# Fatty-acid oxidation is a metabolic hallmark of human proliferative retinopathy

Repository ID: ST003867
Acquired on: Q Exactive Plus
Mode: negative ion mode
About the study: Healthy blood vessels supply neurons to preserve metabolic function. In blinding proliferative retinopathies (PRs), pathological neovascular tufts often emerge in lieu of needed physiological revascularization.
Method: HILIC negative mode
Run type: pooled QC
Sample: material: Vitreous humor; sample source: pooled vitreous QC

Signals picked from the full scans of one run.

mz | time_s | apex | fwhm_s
149.082 | 75 | 1.7e5 | 9
151.060 | 75 | 5.9e5 | 9
148.041 | 75 | 2.7e5 | 11
109.996 | 75 | 8.7e5 | 6
111.009 | 75 | 2.3e5 | 8
110.000 | 75 | 1.7e5 | 7
145.014 | 75 | 8.6e5 | 11
130.064 | 75 | 6.8e5 | 6
211.065 | 75 | 3.7e5 | 26
155.046 | 75 | 1.7e5 | 8
110.993 | 76 | 6.3e5 | 3
99.009 | 76 | 3.6e5 | 14
173.046 | 76 | 2.4e5 | 10
117.001 | 76 | 1.9e5 | 10
119.017 | 76 | 1.5e6 | 2
212.058 | 76 | 1.7e5 | 5
159.078 | 76 | 1.7e5 | 12
75.009 | 76 | 8.8e5 | 4
168.042 | 76 | 3.3e5 | 11
101.024 | 77 | 1.0e6 | 3
453.157 | 77 | 4.3e5 | 10
212.092 | 77 | 2.0e5 | 8
83.014 | 77 | 3.4e5 | 3
163.007 | 77 | 2.7e5 | 2
181.054 | 77 | 1.7e5 | 9
113.036 | 77 | 1.6e5 | 4
128.055 | 77 | 6.5e5 | 11
71.014 | 77 | 5.5e5 | 5
157.033 | 77 | 2.7e5 | 20
147.067 | 77 | 1.6e5 | 6
113.055 | 78 | 1.2e6 | 2
110.993 | 78 | 6.0e5 | 1
174.041 | 78 | 2.4e5 | 11
148.989 | 78 | 2.0e5 | 6
121.051 | 78 | 1.2e6 | 3
163.007 | 78 | 3.2e5 | 1
83.014 | 78 | 3.0e5 | 1
217.073 | 78 | 2.8e5 | 12
130.064 | 78 | 8.2e5 | 1
110.993 | 79 | 6.1e5 | 2
96.977 | 79 | 2.7e5 | 12
267.054 | 79 | 2.0e5 | 9
115.004 | 79 | 1.6e5 | 12
116.072 | 79 | 3.2e5 | 89
212.062 | 79 | 2.5e5 | 10
195.088 | 79 | 2.0e5 | 9
95.980 | 79 | 3.8e5 | 15
109.996 | 79 | 1.0e6 | 8
205.036 | 79 | 5.7e5 | 11
221.085 | 79 | 2.2e5 | 6
132.996 | 79 | 2.2e5 | 12
78.967 | 79 | 2.0e5 | 1
207.088 | 80 | 1.2e6 | 12
129.020 | 80 | 1.0e6 | 3
130.944 | 80 | 9.6e5 | 8
130.064 | 80 | 8.6e5 | 2
155.002 | 80 | 5.8e5 | 75
125.036 | 80 | 5.4e5 | 23
169.018 | 80 | 3.3e5 | 54
101.934 | 80 | 3.3e5 | 18
308.074 | 80 | 2.8e5 | 12
127.051 | 80 | 1.9e5 | 6
77.970 | 80 | 3.7e5 | 9
103.040 | 80 | 2.6e5 | 16
110.993 | 80 | 6.0e5 | 1
115.921 | 80 | 4.1e5 | 19
135.066 | 81 | 7.0e5 | 12
91.985 | 81 | 2.2e5 | 14
267.109 | 81 | 6.5e5 | 13
83.014 | 81 | 3.0e5 | 3
77.970 | 81 | 3.0e5 | 5
124.012 | 81 | 2.1e5 | 11
281.055 | 81 | 7.4e5 | 11
283.052 | 81 | 2.6e5 | 11
141.001 | 81 | 1.9e5 | 8
111.001 | 81 | 1.8e5 | 11
75.009 | 82 | 1.3e6 | 6
71.014 | 82 | 1.2e6 | 4
110.993 | 82 | 6.1e5 | 1
221.067 | 82 | 2.9e5 | 12
78.967 | 82 | 2.2e5 | 4
207.051 | 82 | 1.9e5 | 2
98.939 | 82 | 1.7e5 | 7
151.061 | 82 | 9.1e5 | 2
129.031 | 82 | 6.2e5 | 10
202.072 | 82 | 3.3e5 | 13
227.068 | 82 | 2.8e5 | 10
110.000 | 82 | 2.3e5 | 8
119.017 | 82 | 1.4e6 | 4
246.081 | 82 | 3.5e5 | 12
175.051 | 82 | 3.1e5 | 11
175.036 | 82 | 2.8e5 | 5
145.051 | 82 | 2.6e5 | 6
193.072 | 83 | 3.8e5 | 12
84.009 | 83 | 3.2e5 | 11
113.049 | 83 | 4.2e5 | 12
121.051 | 83 | 1.7e6 | 1
115.040 | 83 | 3.6e5 | 21
71.014 | 84 | 9.3e5 | 4
241.039 | 84 | 6.1e5 | 16
